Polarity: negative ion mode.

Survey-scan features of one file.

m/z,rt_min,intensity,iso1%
125.875,6.11,2.2e1,-
163.855,6.11,5.1e0,-
519.316,6.11,2.7e1,-
172.831,6.11,2.4e1,-
677.129,6.11,1.7e1,-
534.050,6.11,3.0e0,-
134.990,6.12,1.5e1,-
761.287,6.13,1.2e1,-
101.938,6.14,1.2e1,-
691.100,6.16,1.3e1,-
501.309,6.16,1.0e1,-
178.977,6.16,7.1e0,-
127.870,6.16,1.6e1,-
633.235,6.16,5.1e0,-
491.155,6.19,2.9e1,-
888.173,6.20,2.4e1,-
677.150,6.20,1.7e1,-
431.133,6.20,8.5e0,-
174.830,6.21,9.8e0,-
134.984,6.21,8.1e0,-
197.811,6.21,8.1e0,-
821.313,6.22,2.5e1,-
521.331,6.22,2.0e1,-
125.871,6.22,1.9e1,-
691.081,6.22,1.3e1,-
476.112,6.22,2.9e1,-
889.196,6.22,1.2e1,-
160.842,6.24,1.7e1,-
101.942,6.24,6.9e0,-
118.994,6.25,7.1e0,-
172.827,6.26,2.1e1,-
206.971,6.27,1.1e1,-
573.163,6.27,5.2e0,-
519.314,6.27,5.6e1,-
135.898,6.28,5.1e0,-
205.051,6.28,4.1e0,-
100.934,6.29,1.4e1,-
612.111,6.29,5.1e0,-
117.930,6.30,1.5e1,-
174.880,6.30,9.1e0,-
